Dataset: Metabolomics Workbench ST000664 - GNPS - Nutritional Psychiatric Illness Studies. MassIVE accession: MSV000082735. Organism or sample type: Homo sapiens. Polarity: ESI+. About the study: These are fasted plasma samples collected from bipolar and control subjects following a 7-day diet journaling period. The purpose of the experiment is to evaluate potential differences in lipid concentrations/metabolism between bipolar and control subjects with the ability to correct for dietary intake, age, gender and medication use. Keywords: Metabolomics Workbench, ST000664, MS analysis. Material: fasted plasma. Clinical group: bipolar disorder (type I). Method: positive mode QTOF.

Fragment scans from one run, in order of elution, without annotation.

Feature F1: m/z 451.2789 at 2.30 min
  59.0636 (49)
  295.1943 (13)
  378.0844 (16)
  390.9734 (4)
  391.1199 (11)
  405.3781 (9)
  415.3471 (5)
  433.3645 (6)
  434.1575 (42)
  451.2839 (100)

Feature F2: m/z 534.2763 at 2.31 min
  104.1102 (6)
  277.2114 (4)
  321.0270 (12)
  377.0882 (14)
  397.0470 (4)
  433.1505 (100)
  439.1442 (9)
  474.2513 (16)
  475.2733 (9)
  534.2774 (78)

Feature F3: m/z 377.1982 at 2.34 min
  147.0224 (10)
  195.0371 (7)
  214.9446 (6)
  256.9604 (59)
  274.9752 (10)
  295.1930 (28)
  313.2021 (10)
  317.0010 (5)
  360.3194 (3)
  377.1960 (100)

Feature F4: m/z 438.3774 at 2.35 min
  89.0613 (18)
  133.0850 (31)
  177.1100 (18)
  239.1493 (100)
  296.1893 (21)
  377.2007 (19)
  378.2016 (75)
  396.2128 (11)
  421.3497 (69)
  438.3755 (86)

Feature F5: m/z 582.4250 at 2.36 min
  184.0738 (38)
  371.3560 (2)
  506.3652 (3)
  524.3694 (100)
  582.4257 (14)

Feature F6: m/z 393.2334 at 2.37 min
  149.0257 (34)
  195.0318 (8)
  217.0180 (10)
  293.1910 (6)
  302.1814 (11)
  310.1750 (6)
  311.1719 (15)
  376.2623 (100)
  376.2868 (6)

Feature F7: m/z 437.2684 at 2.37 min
  59.0624 (23)
  180.9781 (3)
  295.1952 (42)
  313.2100 (12)
  336.2278 (5)
  355.2011 (4)
  355.2207 (7)
  377.1978 (100)
  395.2042 (20)
  395.2440 (3)

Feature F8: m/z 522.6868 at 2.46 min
  86.1002 (5)
  104.1096 (21)
  184.0733 (100)
  328.3204 (16)
  339.2871 (9)
  504.3458 (53)
  520.6970 (5)

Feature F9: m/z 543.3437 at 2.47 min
  104.1085 (8)
  162.9476 (2)
  240.1035 (2)
  341.3052 (4)
  447.2232 (2)
  503.2406 (2)
  506.2946 (3)
  506.3621 (13)
  513.8087 (5)
  543.3455 (100)

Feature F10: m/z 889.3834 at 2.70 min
  59.0630 (7)
  195.0363 (26)
  253.0891 (100)
  659.2829 (3)
  695.3574 (28)
  889.3904 (24)

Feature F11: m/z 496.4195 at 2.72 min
  89.0603 (10)
  104.1088 (9)
  125.0028 (6)
  184.0731 (39)
  283.1773 (49)
  443.3920 (10)
  478.3037 (6)
  479.3915 (22)
  479.4157 (15)
  496.4196 (100)

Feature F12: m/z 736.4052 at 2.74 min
  83.0874 (1)
  100.1129 (12)
  637.3024 (1)
  734.0441 (1)
  736.4083 (100)

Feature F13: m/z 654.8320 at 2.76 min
  337.0233 (6)
  393.0857 (6)
  469.1175 (4)
  525.1797 (17)
  526.1843 (4)
  581.2416 (58)
  582.2459 (22)
  637.3041 (100)
  638.3083 (60)

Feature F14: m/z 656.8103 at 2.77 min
  527.1828 (8)
  581.2420 (22)
  582.2459 (10)
  583.2487 (40)
  637.3030 (64)
  638.3065 (7)
  639.3098 (100)
  640.3134 (17)
  654.3328 (6)
  656.8083 (13)

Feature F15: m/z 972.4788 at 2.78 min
  525.1862 (3)
  581.2429 (15)
  637.3021 (100)
  654.3287 (21)
  972.4854 (15)

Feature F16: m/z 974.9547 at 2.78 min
  581.2430 (15)
  582.2437 (2)
  637.3092 (100)
  638.3046 (11)
  639.2984 (4)
  639.3399 (6)
  654.3295 (18)
  655.3171 (2)
  659.2879 (82)
  974.9573 (52)

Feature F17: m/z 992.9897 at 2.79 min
  337.0267 (3)
  525.1745 (8)
  581.2413 (16)
  637.3063 (100)
  654.3159 (6)
  654.3276 (7)
  654.3649 (3)
  676.2520 (4)
  695.3586 (87)
  992.9987 (10)

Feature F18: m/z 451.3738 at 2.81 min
  59.0628 (36)
  309.2062 (32)
  369.2244 (18)
  390.9689 (41)
  391.2155 (100)
  409.2181 (21)
  415.3578 (18)
  416.3234 (10)
  433.3707 (14)
  434.1546 (12)

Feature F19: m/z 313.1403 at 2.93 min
  59.0632 (5)
  91.0561 (100)
  118.0881 (7)
  119.0901 (3)
  121.0278 (3)
  149.0234 (86)
  205.0913 (34)
  257.2431 (8)
  271.9332 (2)
  295.2306 (8)

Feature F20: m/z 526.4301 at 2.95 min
  89.0624 (7)
  133.0878 (24)
  177.1070 (10)
  184.0730 (20)
  185.0738 (20)
  221.1397 (10)
  327.2021 (49)
  327.2132 (14)
  508.3668 (19)
  526.4330 (100)

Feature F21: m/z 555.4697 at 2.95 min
  59.0621 (37)
  223.0677 (13)
  224.0650 (14)
  298.0869 (17)
  355.0703 (14)
  356.0756 (38)
  371.0893 (22)
  372.1021 (72)
  435.2387 (16)
  555.4720 (100)

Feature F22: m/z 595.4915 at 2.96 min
  59.0630 (17)
  391.3792 (11)
  401.1971 (18)
  510.2930 (25)
  524.4542 (19)
  542.4670 (22)
  559.4733 (31)
  560.4731 (100)
  577.4743 (61)
  578.4802 (48)

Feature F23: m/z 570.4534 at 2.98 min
  89.0606 (5)
  133.0857 (8)
  177.1125 (5)
  371.2270 (41)
  377.3434 (50)
  401.3438 (5)
  499.4481 (7)
  517.4630 (11)
  535.4560 (9)
  570.4547 (100)

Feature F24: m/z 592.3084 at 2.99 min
  279.2324 (12)
  321.0293 (15)
  377.0913 (51)
  403.3560 (12)
  433.1538 (100)
  521.4373 (9)
  539.4455 (19)
  557.4587 (77)
  575.2887 (11)
  575.4668 (66)

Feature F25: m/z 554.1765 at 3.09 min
  207.0327 (10)
  223.0629 (27)
  266.9983 (19)
  281.0500 (25)
  297.0807 (7)
  341.0179 (4)
  355.0703 (72)
  371.1014 (100)
  537.1454 (9)
  554.1749 (24)

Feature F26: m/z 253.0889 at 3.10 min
  59.0629 (35)
  88.9379 (3)
  114.9523 (3)
  116.9683 (67)
  134.9786 (6)
  195.0358 (100)
  253.0896 (15)

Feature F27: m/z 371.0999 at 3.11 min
  59.0631 (60)
  116.9671 (62)
  195.0359 (100)
  232.9839 (16)
  266.9979 (21)
  268.9496 (28)
  310.9993 (11)
  329.0036 (26)
  355.0641 (43)
  371.0985 (12)

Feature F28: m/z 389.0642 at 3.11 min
  116.9683 (27)
  134.9775 (4)
  195.0352 (100)
  371.0544 (21)
  389.0661 (7)

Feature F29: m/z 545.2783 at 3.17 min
  152.9856 (2)
  165.0343 (4)
  183.0399 (19)
  184.0681 (2)
  229.0008 (35)
  240.0797 (6)
  361.0944 (3)
  379.1076 (14)
  435.1689 (100)
  545.2827 (45)

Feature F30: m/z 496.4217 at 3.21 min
  89.0615 (8)
  104.1073 (7)
  133.0857 (16)
  177.1118 (10)
  184.0739 (28)
  283.1747 (56)
  443.3813 (7)
  461.3940 (8)
  479.3936 (16)
  496.4213 (100)

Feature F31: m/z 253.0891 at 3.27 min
  59.0633 (44)
  88.9388 (2)
  114.9531 (3)
  116.9683 (70)
  134.9782 (6)
  152.9891 (2)
  195.0360 (100)
  253.0896 (9)

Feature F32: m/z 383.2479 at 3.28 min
  309.2218 (2)
  323.2237 (100)
  324.2253 (3)
  341.2366 (26)
  383.2493 (21)

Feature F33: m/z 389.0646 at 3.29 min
  116.9678 (26)
  134.9806 (3)
  195.0359 (100)
  329.2427 (8)
  371.0545 (21)
  389.0620 (5)

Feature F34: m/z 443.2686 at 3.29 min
  309.2099 (50)
  322.2105 (4)
  323.2244 (100)
  324.2284 (6)
  327.2190 (10)
  341.2359 (20)
  383.2486 (24)
  401.2612 (2)
  443.2659 (50)

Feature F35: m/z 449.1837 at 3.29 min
  104.9921 (11)
  117.0107 (9)
  149.0318 (8)
  197.0609 (15)
  243.0179 (30)
  323.1828 (6)
  367.2790 (88)
  389.2558 (39)
  417.1736 (15)
  449.1794 (100)

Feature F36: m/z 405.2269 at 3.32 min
  59.0661 (5)
  116.9663 (4)
  195.0369 (12)
  323.2149 (29)
  323.2449 (3)
  345.2086 (6)
  345.2335 (4)
  364.2500 (2)
  382.2613 (2)
  405.2301 (100)

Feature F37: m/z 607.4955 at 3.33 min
  59.0638 (3)
  323.2249 (100)
  341.2399 (29)
  413.2531 (4)
  413.2861 (4)
  547.2515 (5)
  549.3451 (3)
  554.4262 (4)
  607.4971 (94)

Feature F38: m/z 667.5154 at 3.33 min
  195.0342 (1)
  309.2099 (20)
  323.2262 (44)
  327.2208 (7)
  341.2368 (12)
  383.2499 (5)
  401.2551 (2)
  607.4960 (37)
  625.4901 (1)
  667.5163 (100)

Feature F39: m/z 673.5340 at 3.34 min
  315.2386 (4)
  329.2403 (100)
  367.2793 (14)
  389.2521 (4)
  389.2823 (6)
  479.4086 (3)
  613.4923 (9)
  613.5216 (5)
  656.4615 (3)
  673.5373 (65)

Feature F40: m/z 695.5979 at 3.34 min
  59.0626 (14)
  217.0161 (16)
  308.9315 (6)
  350.3013 (7)
  351.3063 (100)
  411.0449 (40)
  580.5224 (22)
  580.5435 (29)
  635.4803 (6)
  695.5897 (20)

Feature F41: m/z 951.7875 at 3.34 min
  309.2060 (2)
  323.2201 (3)
  327.2116 (3)
  607.4966 (14)
  666.5455 (5)
  667.5189 (100)
  685.5286 (5)
  891.7292 (2)
  891.7755 (9)
  951.7913 (13)

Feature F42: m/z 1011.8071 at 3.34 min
  309.2090 (5)
  653.4961 (3)
  667.5187 (100)
  668.5146 (3)
  669.5184 (3)
  727.5453 (9)
  951.7155 (6)
  951.7487 (8)
  951.7974 (4)
  1011.8018 (61)

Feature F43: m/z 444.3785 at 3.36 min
  59.0627 (65)
  100.1126 (4)
  309.2063 (3)
  310.2177 (8)
  323.2244 (6)
  324.2301 (28)
  341.2284 (3)
  342.2382 (7)
  384.2498 (8)
  444.3779 (100)

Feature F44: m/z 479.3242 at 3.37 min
  59.0629 (32)
  195.0367 (12)
  285.0830 (2)
  309.2051 (3)
  314.9945 (3)
  323.2246 (2)
  327.2345 (2)
  383.2499 (4)
  419.2264 (3)
  479.3209 (100)

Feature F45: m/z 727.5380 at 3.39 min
  253.0887 (11)
  309.2089 (17)
  323.2239 (13)
  383.2506 (15)
  441.9770 (8)
  441.9939 (5)
  443.2690 (14)
  607.5022 (28)
  667.5145 (100)
  727.5296 (19)

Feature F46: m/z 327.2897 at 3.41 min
  59.0627 (10)
  98.9857 (9)
  152.0634 (23)
  153.0697 (11)
  168.0578 (10)
  215.0250 (38)
  229.1078 (7)
  233.0371 (8)
  251.0483 (24)
  327.2892 (100)

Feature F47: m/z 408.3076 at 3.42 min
  81.0188 (20)
  149.0228 (94)
  195.1216 (37)
  206.1570 (20)
  220.1654 (22)
  221.1743 (63)
  250.1768 (100)
  266.1711 (45)
  391.2911 (55)
  391.3328 (28)

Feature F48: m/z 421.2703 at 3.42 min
  59.0615 (11)
  113.0020 (18)
  169.0266 (100)
  256.9981 (46)
  262.9789 (10)
  274.9786 (10)
  300.9941 (19)
  326.0358 (9)
  338.9662 (36)
  421.2698 (72)

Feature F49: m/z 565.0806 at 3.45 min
  116.9685 (4)
  195.0369 (27)
  311.0001 (3)
  329.0066 (12)
  353.0451 (5)
  369.8797 (2)
  371.0536 (100)
  371.1976 (2)
  519.4419 (2)
  565.0805 (14)

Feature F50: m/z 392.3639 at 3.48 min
  59.0631 (90)
  121.0295 (5)
  149.0229 (100)
  150.0269 (51)
  167.0332 (17)
  256.2616 (11)
  271.9458 (5)
  280.1651 (9)
  375.3376 (5)
  392.3602 (59)

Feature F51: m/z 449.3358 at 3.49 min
  59.0632 (66)
  123.1172 (3)
  195.0366 (8)
  243.0132 (4)
  254.9983 (4)
  282.9346 (3)
  356.0699 (5)
  367.2740 (9)
  389.0027 (7)
  449.3340 (100)

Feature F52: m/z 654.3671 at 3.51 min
  353.1879 (7)
  525.2151 (3)
  581.2754 (14)
  637.3382 (100)
  654.3636 (14)

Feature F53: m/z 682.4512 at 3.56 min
  59.0621 (11)
  581.2862 (5)
  620.4571 (5)
  622.3326 (5)
  637.3358 (24)
  638.3147 (3)
  665.3325 (7)
  665.4555 (7)
  665.4872 (1)
  682.4501 (100)

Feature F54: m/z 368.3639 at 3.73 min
  59.0631 (100)
  149.0230 (7)
  221.0810 (3)
  310.0458 (4)
  333.1949 (3)
  333.2780 (2)
  351.2136 (4)
  351.2385 (3)
  351.3348 (4)
  368.3640 (18)

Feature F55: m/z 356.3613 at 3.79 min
  59.0625 (100)
  59.0723 (14)
  161.0964 (12)
  176.1268 (7)
  249.1883 (18)
  253.1386 (5)
  285.2165 (5)
  295.9704 (5)
  338.3392 (4)
  356.3573 (47)

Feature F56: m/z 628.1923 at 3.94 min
  223.0636 (23)
  266.9985 (15)
  281.0491 (16)
  297.0825 (9)
  341.0182 (17)
  355.0691 (78)
  371.1015 (100)
  429.0864 (18)
  445.1177 (22)
  628.1920 (51)

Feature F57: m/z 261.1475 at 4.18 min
  98.9746 (100)
  99.9799 (47)
  140.0026 (14)
  141.0050 (23)
  158.9968 (39)
  159.0336 (21)
  160.0043 (34)
  160.0362 (27)
  178.0445 (12)
  201.0391 (17)

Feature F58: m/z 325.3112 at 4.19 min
  59.0641 (97)
  116.9662 (17)
  195.0323 (88)
  208.1689 (82)
  268.2117 (62)
  307.2983 (17)
  308.2511 (67)
  308.3024 (100)

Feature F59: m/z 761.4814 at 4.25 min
  179.1066 (5)
  184.0742 (14)
  203.1452 (3)
  219.1745 (88)
  632.3400 (3)
  701.2366 (7)
  701.3300 (3)
  701.3893 (4)
  744.4375 (13)
  761.4793 (100)

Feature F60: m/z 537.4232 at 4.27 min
  59.0626 (29)
  195.0372 (9)
  281.0524 (2)
  282.0497 (2)
  337.2145 (2)
  417.1705 (2)
  477.3235 (3)
  479.3714 (1)
  504.1025 (1)
  537.4242 (100)

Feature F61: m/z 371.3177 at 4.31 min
  59.0629 (78)
  116.9683 (42)
  129.0544 (38)
  147.0634 (14)
  195.0365 (100)
  268.2602 (21)
  268.9451 (15)
  311.0045 (21)
  328.9962 (15)
  329.0174 (16)

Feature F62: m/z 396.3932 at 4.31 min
  59.0638 (30)
  101.0597 (10)
  113.1315 (8)
  149.0233 (100)
  201.0467 (11)
  249.0746 (20)
  261.1455 (8)
  379.2115 (45)
  379.3073 (13)
  396.3922 (26)

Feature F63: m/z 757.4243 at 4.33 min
  59.0629 (5)
  184.0728 (6)
  466.2767 (2)
  695.3813 (1)
  757.4308 (100)

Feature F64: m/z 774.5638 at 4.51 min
  184.0736 (23)
  756.5511 (62)
  774.5590 (100)

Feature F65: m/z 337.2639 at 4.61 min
  59.0643 (31)
  128.0606 (7)
  130.8927 (5)
  173.0500 (5)
  201.0450 (17)
  216.9600 (12)
  279.0953 (100)
  320.1770 (11)
  337.2676 (7)

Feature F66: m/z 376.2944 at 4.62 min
  256.9632 (25)
  256.9745 (3)
  267.2700 (8)
  315.9873 (4)
  341.3087 (19)
  359.2908 (6)
  359.3202 (2)
  374.2722 (12)
  374.2820 (4)
  376.2924 (100)

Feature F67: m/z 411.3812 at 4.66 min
  67.0563 (6)
  109.1029 (48)
  127.1124 (10)
  149.0223 (5)
  217.0182 (100)
  232.9837 (3)
  338.3440 (8)
  393.3732 (12)
  394.2288 (3)
  411.3831 (62)

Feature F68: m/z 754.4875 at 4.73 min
  59.0629 (19)
  338.3419 (9)
  417.1593 (100)
  671.1681 (16)
  696.1849 (3)
  698.1794 (33)
  727.2394 (6)
  754.4922 (28)

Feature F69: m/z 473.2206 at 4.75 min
  147.0210 (12)
  147.1176 (4)
  165.0315 (4)
  210.9924 (3)
  229.0025 (4)
  305.0339 (5)
  361.0954 (12)
  361.1933 (3)
  417.1584 (100)
  473.2209 (38)

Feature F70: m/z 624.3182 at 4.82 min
  223.0520 (2)
  280.1172 (3)
  455.1262 (4)
  456.1338 (5)
  510.1955 (3)
  511.1902 (12)
  512.1905 (18)
  567.2542 (4)
  568.2549 (17)
  624.3185 (100)

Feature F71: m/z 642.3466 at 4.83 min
  456.1279 (4)
  457.1341 (2)
  511.1837 (2)
  512.1949 (10)
  513.1949 (11)
  568.2574 (4)
  569.2576 (10)
  624.3190 (5)
  625.3201 (100)
  642.3442 (15)

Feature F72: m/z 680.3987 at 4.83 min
  59.0631 (100)
  60.0646 (9)
  335.1794 (3)
  453.1214 (4)
  509.1851 (13)
  565.2468 (12)
  621.3099 (56)
  678.1807 (7)

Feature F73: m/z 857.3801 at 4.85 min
  116.9676 (4)
  195.0348 (23)
  237.0829 (100)
  857.3826 (41)

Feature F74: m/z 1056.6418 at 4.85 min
  509.1774 (4)
  565.2458 (8)
  621.3086 (100)
  638.3358 (35)
  719.2670 (2)
  1056.6356 (10)

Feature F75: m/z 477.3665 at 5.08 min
  59.0641 (88)
  215.1412 (6)
  271.2063 (6)
  279.1105 (14)
  305.0300 (5)
  335.1791 (7)
  361.0911 (10)
  417.1575 (23)
  417.3172 (5)
  477.3660 (100)

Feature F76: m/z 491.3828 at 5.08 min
  59.0629 (100)
  100.1197 (4)
  101.1057 (6)
  379.1758 (4)

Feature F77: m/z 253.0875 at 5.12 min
  59.0637 (43)
  88.9379 (3)
  114.9543 (2)
  116.9689 (61)
  134.9797 (5)
  152.9907 (2)
  195.0367 (100)
  253.0908 (14)

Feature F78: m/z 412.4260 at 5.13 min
  59.0634 (100)
  100.1111 (14)
  217.0184 (26)
  218.0197 (28)
  232.9840 (31)
  293.0072 (48)
  352.0376 (32)
  395.3567 (11)
  395.3950 (17)
  412.4236 (69)

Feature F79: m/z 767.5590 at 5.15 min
  184.0742 (27)
  308.2906 (2)
  584.5005 (3)
  639.4449 (1)
  682.5558 (2)
  697.5204 (2)
  698.5309 (3)
  708.4827 (2)
  749.5247 (4)
  767.5699 (100)

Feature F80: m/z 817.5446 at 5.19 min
  219.1735 (16)
  576.2769 (8)
  632.3303 (15)
  638.4486 (7)
  688.3927 (40)
  697.5231 (11)
  713.4821 (10)
  744.4625 (13)
  759.5704 (16)
  817.5516 (100)

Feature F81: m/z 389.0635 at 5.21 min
  116.9682 (25)
  134.9787 (4)
  195.0362 (100)
  371.0549 (18)
  389.0644 (7)

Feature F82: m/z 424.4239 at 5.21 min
  59.0633 (74)
  59.0745 (12)
  71.0860 (2)
  89.0578 (5)
  133.0876 (4)
  149.0232 (18)
  239.1401 (11)
  239.1561 (21)
  407.3189 (4)
  424.4225 (100)

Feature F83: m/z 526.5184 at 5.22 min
  89.0625 (1)
  133.0851 (6)
  177.1071 (4)
  239.1539 (2)
  313.2696 (10)
  313.2939 (1)
  327.1991 (19)
  491.4320 (3)
  509.3976 (6)
  526.5153 (100)

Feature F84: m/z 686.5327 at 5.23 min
  184.0742 (54)
  474.4685 (4)
  514.4565 (32)
  638.4487 (55)
  639.4803 (3)
  645.3033 (4)
  675.5428 (100)
  676.5498 (7)
  684.0513 (3)
  686.5306 (19)

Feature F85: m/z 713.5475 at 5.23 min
  162.9556 (11)
  184.0726 (45)
  416.1809 (12)
  444.2198 (14)
  475.2640 (12)
  503.2906 (21)
  654.4006 (21)
  654.4290 (61)
  697.5130 (9)
  713.5577 (100)

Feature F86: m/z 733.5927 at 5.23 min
  184.0732 (24)
  675.5419 (100)
  733.5909 (14)

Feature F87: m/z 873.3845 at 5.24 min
  59.0618 (9)
  184.0714 (7)
  195.0353 (31)
  253.0897 (86)
  679.3584 (100)
  679.4016 (7)
  679.5573 (5)
  694.5153 (7)
  760.2661 (7)
  813.4656 (12)

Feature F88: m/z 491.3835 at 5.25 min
  59.0637 (100)
  149.0926 (4)
  195.0392 (4)
  435.2433 (2)
  491.3875 (83)

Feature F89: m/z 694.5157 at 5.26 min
  280.2677 (2)
  448.7809 (2)
  474.4628 (7)
  492.4728 (7)
  579.5342 (59)
  610.4003 (2)
  654.4162 (4)
  664.9831 (7)
  692.3188 (2)
  694.5167 (100)

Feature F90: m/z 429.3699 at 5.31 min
  59.0615 (5)
  116.9699 (3)
  137.0969 (4)
  165.0915 (100)
  195.0366 (12)
  205.1205 (7)
  268.2609 (8)
  371.0538 (30)
  383.3303 (8)
  429.3712 (62)

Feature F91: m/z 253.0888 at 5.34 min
  59.0630 (40)
  88.9381 (2)
  114.9512 (2)
  116.9683 (65)
  134.9788 (5)
  152.9882 (2)
  195.0360 (100)
  253.0905 (10)

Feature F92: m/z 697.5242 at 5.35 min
  146.9822 (1)
  514.4623 (17)
  637.3066 (1)
  638.4487 (24)
  695.2704 (1)
  697.5186 (100)

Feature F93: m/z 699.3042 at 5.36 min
  146.9896 (50)
  184.0705 (19)
  514.4432 (53)
  515.4768 (100)
  640.4348 (59)
  675.5307 (15)
  697.5133 (47)

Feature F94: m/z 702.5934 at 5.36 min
  125.0002 (5)
  184.0736 (100)
  185.0765 (31)
  684.5490 (7)
  700.3076 (3)

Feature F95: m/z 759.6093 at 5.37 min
  184.0736 (29)
  701.5565 (100)
  759.6077 (18)

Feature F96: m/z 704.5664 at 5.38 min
  125.0000 (1)
  184.0741 (26)
  185.0763 (12)
  186.0779 (9)
  187.0796 (2)
  686.5612 (1)
  702.3198 (1)
  704.5679 (100)

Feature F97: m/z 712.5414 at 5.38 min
  184.0738 (52)
  500.4759 (3)
  518.4892 (5)
  540.4704 (30)
  664.4718 (48)
  677.2127 (2)
  683.0137 (3)
  701.5115 (3)
  701.5594 (100)

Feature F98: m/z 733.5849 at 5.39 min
  184.0728 (46)
  465.3299 (3)
  539.4683 (2)
  675.5400 (100)
  733.5840 (41)

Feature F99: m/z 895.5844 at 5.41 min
  184.0734 (19)
  701.5571 (100)
  895.5865 (16)

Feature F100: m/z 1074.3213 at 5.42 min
  540.4811 (6)
  541.4765 (3)
  664.4684 (24)
  665.4774 (10)
  723.5402 (100)
  724.5422 (51)
  1074.3202 (66)
